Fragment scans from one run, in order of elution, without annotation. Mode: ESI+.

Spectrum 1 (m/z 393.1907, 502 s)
strong (>30%): 81.070 375.176 393.195
medium (5-30%): 93.070 107.085 109.065 109.101 119.085 121.101 147.080 149.023 159.117 171.116 173.096 177.091 199.112 203.107 213.128 227.106 227.143 229.122 231.138 241.122 243.138 255.138 269.154 273.148 283.169 287.164 297.149 315.159 329.174 343.153 347.185 357.170 361.164

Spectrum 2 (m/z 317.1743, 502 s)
strong (>30%): 271.170 299.164 317.174
medium (5-30%): 93.070 107.085 109.065 119.085 123.081 131.086 133.101 135.080 145.101 147.081 157.101 159.117 161.097 169.101 171.117 173.096 183.117 187.112 197.132 211.112 211.148 215.107 225.128 225.164 229.159 239.143 243.138 253.159 257.117 257.154 271.133 299.127 299.200

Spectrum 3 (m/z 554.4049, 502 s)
strong (>30%): 554.405
medium (5-30%): 95.085 156.102 238.180 294.205 312.217 444.347 462.358 500.373 518.384 536.394
weak (<5%): 81.070 84.081 93.070 102.055 105.070 107.086 109.101 110.096 111.081 119.086 121.101 124.112 133.101 138.092 147.117 159.116 196.133 210.149 210.185 220.170 240.159 266.211 284.222 426.336 480.369

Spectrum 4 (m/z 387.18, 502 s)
strong (>30%): 387.178
medium (5-30%): 105.070 119.085 123.080 145.101 169.101 323.201 341.212 369.168 369.208
weak (<5%): 83.049 95.085 107.085 135.080 143.085 147.118 149.096 161.095 163.076 171.117 183.117 195.118 199.111 201.127 203.106 207.117 209.133 211.148 225.128 245.118 295.170 309.147 309.183 341.176 351.196 355.155

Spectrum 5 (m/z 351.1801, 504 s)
strong (>30%): 107.085 109.065 121.101 133.101 145.101 157.101 159.117 161.096 171.117 185.133 189.127 199.111 203.107 231.139 245.154 255.137 273.149 287.164 287.200 291.158 301.142 315.158 315.195 319.154 333.170 333.205 351.179
medium (5-30%): 105.070 119.085 131.086 147.117 173.096 213.127 227.144 241.123 269.153

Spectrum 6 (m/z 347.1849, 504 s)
strong (>30%): 329.175 347.184
medium (5-30%): 81.070 95.085 105.070 107.086 109.065 119.085 125.096 133.101 145.101 157.102 159.117 171.117 173.096 173.133 183.117 185.133 197.132 199.112 209.132 213.128 227.107 227.143 241.123 241.159 255.175 269.118 269.153 283.169 287.164 301.179 311.164 315.123 315.158 329.138

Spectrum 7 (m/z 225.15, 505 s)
strong (>30%): 100.112
medium (5-30%): 83.086 143.118 225.150

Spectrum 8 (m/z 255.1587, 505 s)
strong (>30%): 195.138
medium (5-30%): 109.101 137.096 139.075 149.132 151.148 167.143 255.159
weak (<5%): 95.085 107.085 111.080 125.096 135.080 153.091 175.148 191.143 193.159

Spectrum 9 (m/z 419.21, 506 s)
strong (>30%): 419.206
medium (5-30%): 81.070 83.049 95.049 107.085 109.065 119.085 121.101 133.101 135.080 145.101 157.101 159.080 159.117 161.096 169.101 171.117 187.112 189.090 205.123 209.132 227.108 281.152 323.165 341.175 355.190 355.228 359.187 369.168 373.202 383.184 383.225 387.180 401.151 401.195 401.240

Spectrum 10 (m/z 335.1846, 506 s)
strong (>30%): 159.117 257.153 271.169 317.174 335.185
medium (5-30%): 93.070 95.086 105.070 107.086 109.101 119.086 121.101 131.086 133.101 145.101 157.101 171.117 173.096 175.112 187.112 201.091 201.127 211.148 215.107 215.143 229.122 229.159 243.137 257.117 275.164 289.143 289.179 299.164 303.121 303.158 317.138

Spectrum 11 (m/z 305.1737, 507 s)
strong (>30%): 245.153 259.169 287.164 305.174
medium (5-30%): 83.049 95.085 107.085 109.101 119.086 133.101 145.101 149.096 157.101 159.117 161.096 171.117 173.096 173.132 175.112 185.096 185.133 187.112 189.127 199.112 199.149 201.128 203.107 205.123 213.164 217.122 227.107 227.144 231.138 241.159 245.116 269.153

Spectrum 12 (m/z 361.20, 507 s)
strong (>30%): 127.039 361.201
medium (5-30%): 95.085 99.044 109.065 119.085 133.101 145.101 157.101 159.117 161.096 171.117 185.132 195.117 197.132 199.112 209.133 237.127 241.123 255.138 255.174 269.153 273.111 283.169 297.148 297.184 301.143 301.180 311.163 315.158 315.195 325.179 329.137 329.175 343.158 343.190

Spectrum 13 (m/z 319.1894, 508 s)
strong (>30%): 145.101 157.101 171.117 185.132 213.127 259.132 273.151 273.183 301.143 301.180 319.190
medium (5-30%): 81.070 95.086 107.085 119.086 133.101 143.085 159.081 159.117 173.132 175.112 187.112 189.091 199.111 213.164 217.122 227.107 227.144 231.138 241.122 241.159 245.153 255.138 259.168 283.168 287.128

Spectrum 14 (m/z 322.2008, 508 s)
strong (>30%): 287.164
medium (5-30%): 119.086 187.112 227.143 305.174 322.202
weak (<5%): 83.049 105.070 173.096 189.127 241.158 259.169 269.154

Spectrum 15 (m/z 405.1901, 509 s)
strong (>30%): 405.189
medium (5-30%): 93.070 95.085 107.086 109.065 119.085 121.101 123.080 133.101 147.117 157.102 173.096 185.132 195.117 217.121 239.143 267.174 281.155 285.148 299.163 323.198 327.159 327.195 355.153 369.208 373.164 387.179 387.219
weak (<5%): 81.070 159.116 211.148 243.137 341.212 345.169 359.184 369.169

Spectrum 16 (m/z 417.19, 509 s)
strong (>30%): 417.188
medium (5-30%): 93.070 105.070 107.086 119.086 145.101 171.117 209.132 353.213 381.205 385.163 399.176 399.217
weak (<5%): 81.070 109.065 109.101 147.080 147.117 149.096 159.117 161.096 169.101 183.117 187.112 199.112 211.112 223.149 229.122 239.108 251.142 255.138 293.153 293.188 297.148 339.196 357.168

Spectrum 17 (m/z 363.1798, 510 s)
strong (>30%): 345.170 363.179
medium (5-30%): 121.101 123.081 133.101 145.101 149.097 157.101 159.081 159.117 171.117 173.096 173.133 183.117 185.132 187.112 197.132 201.127 211.112 215.107 215.143 229.122 239.143 243.138 257.153 267.139 271.169 285.148 299.164 303.122 303.158 313.143 317.174 327.158 331.152 345.207

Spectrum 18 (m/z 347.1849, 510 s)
strong (>30%): 283.169 329.175 347.184
medium (5-30%): 95.086 105.070 107.086 119.086 131.086 143.086 145.101 157.101 159.117 169.101 171.116 173.132 183.117 185.096 185.132 197.133 199.112 199.148 213.127 227.143 241.122 241.159 255.138 255.174 259.170 269.153 287.127 287.163 297.149 301.143 301.180 311.164 329.138

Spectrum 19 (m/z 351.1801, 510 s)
strong (>30%): 119.085 121.101 133.101 159.117 161.133 171.117 173.133 187.112 213.128 231.137 235.133 245.154 273.148 273.184 287.164 305.173 319.152 333.169 351.179
medium (5-30%): 105.070 107.085 109.101 135.080 143.086 145.101 149.096 173.096 185.132 189.091 199.113 217.122 255.138 259.133 287.199 291.159 315.158

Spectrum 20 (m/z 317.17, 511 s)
strong (>30%): 271.169 299.164 317.174
medium (5-30%): 95.086 105.070 107.086 109.065 109.101 119.085 133.101 135.080 145.101 157.101 159.117 161.097 171.117 173.096 183.117 185.133 187.112 197.097 197.133 211.148 215.108 215.143 225.128 227.143 229.122 239.143 243.138 253.160 257.154 281.152 285.149 285.185 299.200

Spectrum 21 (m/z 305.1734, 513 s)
strong (>30%): 259.168 287.163 305.173
medium (5-30%): 85.065 95.085 107.085 109.065 119.086 121.101 123.080 131.086 133.101 145.101 147.080 151.076 157.101 159.117 161.096 161.132 171.117 183.117 185.096 185.132 187.112 199.112 199.148 203.106 227.107 227.143 231.138 241.159 245.117 245.154 259.133 269.153 287.128

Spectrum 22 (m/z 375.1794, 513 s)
strong (>30%): 375.179
medium (5-30%): 81.070 109.065 119.086 121.101 133.101 157.101 237.128 255.138 269.154 279.137 297.148 297.182 311.162 311.200 315.159 329.174 329.209 339.158 339.196 343.156 357.167 357.207
weak (<5%): 95.086 105.070 143.085 145.101 159.081 161.096 187.112 195.117 199.112 209.132 251.143 283.134 283.169

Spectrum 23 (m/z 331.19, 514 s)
strong (>30%): 113.060 285.184 313.179 331.189
medium (5-30%): 83.049 95.085 105.070 107.086 109.065 119.085 121.101 131.085 157.101 171.117 173.096 183.117 185.133 187.112 197.133 211.112 211.148 217.122 225.127 229.122 243.138 253.123 253.158 267.138 267.174 271.133 271.169 285.148 293.135 295.168 299.163 313.143

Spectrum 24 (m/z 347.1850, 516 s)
strong (>30%): 159.117 329.174 347.185
medium (5-30%): 107.086 119.086 121.101 123.081 131.085 143.086 145.101 157.101 171.117 173.133 175.112 183.117 185.133 187.111 197.132 199.112 199.148 201.127 205.121 223.148 229.123 241.122 241.159 245.154 247.132 255.174 259.169 269.153 283.169 287.164 301.179 311.162 315.158

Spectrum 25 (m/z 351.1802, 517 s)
strong (>30%): 107.086 109.065 145.101 159.117 171.117 173.133 185.133 187.112 213.127 231.138 235.132 241.122 245.153 255.138 273.148 287.164 291.160 301.143 305.175 315.158 319.154 333.169 333.207 351.179
medium (5-30%): 95.086 109.101 119.086 121.101 157.101 173.096 175.112 189.091 199.111 217.123 227.143 259.169

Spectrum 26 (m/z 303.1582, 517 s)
strong (>30%): 285.148 303.158
medium (5-30%): 81.070 93.070 105.070 109.065 119.086 145.102 155.086 157.101 159.117 169.102 171.118 173.096 183.117 187.112 197.133 199.112 201.090 201.127 211.112 211.149 215.107 215.143 219.102 225.128 229.123 239.141 241.159 243.138 257.117 257.153 267.138 271.142 285.184 294.195

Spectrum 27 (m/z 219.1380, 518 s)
strong (>30%): 177.091 219.138
medium (5-30%): 121.065 149.096 163.075 164.083 191.106
weak (<5%): 131.085 135.044 135.080 149.060 159.081 159.117 173.133

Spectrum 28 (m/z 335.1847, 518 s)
strong (>30%): 97.028 233.117 303.159 317.174 335.185
medium (5-30%): 95.086 105.070 107.086 121.101 123.080 129.054 145.101 149.060 157.101 159.117 171.117 173.096 173.132 185.132 187.112 191.106 201.127 205.122 215.107 215.143 219.102 229.123 229.159 243.137 257.118 257.154 271.169 275.164 285.148 289.179 317.212

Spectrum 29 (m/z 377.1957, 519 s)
strong (>30%): 299.163 359.185 377.195
medium (5-30%): 93.070 95.086 105.070 107.085 119.085 121.101 131.085 133.101 135.081 145.102 159.117 161.096 171.117 179.106 197.132 211.112 211.149 215.107 225.164 239.143 243.138 257.154 271.169 281.153 285.149 313.180 317.138 317.175 327.159 331.190 341.173 345.132 345.170

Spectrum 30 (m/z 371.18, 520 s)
strong (>30%): 371.184
medium (5-30%): 107.085 133.101 173.096 195.117 325.180 339.161 353.174 353.211
weak (<5%): 79.054 81.070 105.069 109.064 119.085 121.101 135.080 137.060 143.086 145.101 159.117 163.076 169.101 183.117 187.076 189.090 193.102 199.112 209.132 211.112 241.158 255.137 267.137 293.154 307.169 307.204 311.163

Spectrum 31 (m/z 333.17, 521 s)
strong (>30%): 315.158 315.195 333.168
medium (5-30%): 81.070 91.054 93.070 95.085 107.085 119.085 121.101 145.101 147.116 157.101 159.117 169.101 171.116 173.133 185.096 185.133 199.112 203.107 213.127 227.143 231.138 241.124 245.153 255.138 269.153 273.148 273.185 283.134 287.164 287.200 297.147 297.183 301.143

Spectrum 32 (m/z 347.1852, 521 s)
strong (>30%): 283.170 301.180 329.175 347.185
medium (5-30%): 81.070 107.086 109.101 119.085 121.101 133.101 135.081 145.102 149.096 157.101 171.117 173.132 185.096 187.111 199.112 217.123 227.106 241.122 241.159 251.143 255.103 255.137 265.159 269.117 269.153 273.112 287.128 287.164 301.143 311.163 315.158 329.138

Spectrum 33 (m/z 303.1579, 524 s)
strong (>30%): 303.158
medium (5-30%): 107.086 119.085 121.101 125.096 131.086 133.101 145.101 157.102 159.081 159.117 169.102 171.117 173.096 175.111 187.112 197.132 201.091 201.127 203.107 211.148 215.107 215.143 225.127 239.143 243.101 243.137 245.117 257.153 261.149 285.148 285.184
weak (<5%): 123.080 199.112 227.106 271.132

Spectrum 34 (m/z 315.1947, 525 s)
strong (>30%): 315.195
medium (5-30%): 251.179 297.184
weak (<5%): 81.070 93.070 95.085 105.070 107.086 119.085 121.101 131.086 133.101 143.086 145.101 147.117 157.101 159.117 169.100 171.117 177.091 183.116 185.096 185.133 195.117 197.132 203.105 209.132 211.149 213.126 217.122 237.127 255.138 269.153 269.189 279.174 297.149

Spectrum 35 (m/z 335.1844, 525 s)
strong (>30%): 271.169 317.174 335.184
medium (5-30%): 81.070 95.085 107.086 109.065 109.101 119.086 121.101 135.080 145.101 157.101 159.080 159.117 171.117 173.096 173.133 175.112 183.117 187.112 197.133 201.127 211.148 215.106 229.123 229.159 239.143 243.138 257.117 257.154 273.183 275.164 289.179 299.163 303.158

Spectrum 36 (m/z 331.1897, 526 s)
strong (>30%): 313.179 331.189
medium (5-30%): 93.070 107.085 119.085 121.101 133.101 135.080 145.101 151.075 153.091 157.101 159.080 159.117 171.117 177.091 183.117 199.112 211.112 211.148 215.107 225.128 225.163 229.122 239.142 243.138 253.122 253.159 257.117 257.152 271.132 271.169 285.149 285.184 295.168 313.143

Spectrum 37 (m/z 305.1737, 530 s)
strong (>30%): 259.169 287.164 305.173
medium (5-30%): 95.085 107.086 109.065 109.101 121.101 123.080 131.086 133.101 143.085 145.101 147.080 157.101 159.117 171.117 173.133 185.132 187.111 189.127 199.148 201.127 203.106 203.143 213.127 217.122 227.106 227.144 231.137 241.158 245.117 245.154 269.153 287.130 287.199

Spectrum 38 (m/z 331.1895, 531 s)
strong (>30%): 285.184 313.179 331.190
medium (5-30%): 105.070 107.085 109.065 119.086 123.081 133.101 143.086 145.101 147.080 157.101 163.112 171.117 183.117 187.112 197.133 209.133 211.112 211.148 213.127 215.106 225.128 225.164 229.122 239.143 243.138 253.158 257.153 267.174 271.132 271.169 285.148 295.170 313.143

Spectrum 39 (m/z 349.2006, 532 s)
strong (>30%): 229.122 257.154 285.185 331.190 349.201
medium (5-30%): 95.086 107.086 119.086 121.101 133.101 147.117 149.096 157.101 159.117 161.097 171.117 173.096 183.117 185.133 189.128 193.087 203.107 211.148 217.123 219.102 243.138 271.133 271.169 275.164 285.149 303.159 303.195 313.143 313.180 317.138 331.153

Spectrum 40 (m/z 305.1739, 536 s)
strong (>30%): 245.154 259.169 287.164 305.173
medium (5-30%): 105.070 107.086 109.065 119.085 121.101 133.101 135.080 143.086 145.101 147.080 157.101 159.117 161.096 171.117 173.096 175.111 185.096 185.132 189.090 199.112 199.148 201.128 203.106 213.128 217.122 227.143 229.122 231.138 241.159 245.117 269.154 287.196

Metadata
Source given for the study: environmental samples
Mass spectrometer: Q Exactive
Preparation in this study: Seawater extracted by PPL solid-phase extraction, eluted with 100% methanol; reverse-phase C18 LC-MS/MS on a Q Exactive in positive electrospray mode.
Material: seawater dissolved organic matter
Extract: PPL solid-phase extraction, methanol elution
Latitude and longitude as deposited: 34.85 N, 121.41 W
Method: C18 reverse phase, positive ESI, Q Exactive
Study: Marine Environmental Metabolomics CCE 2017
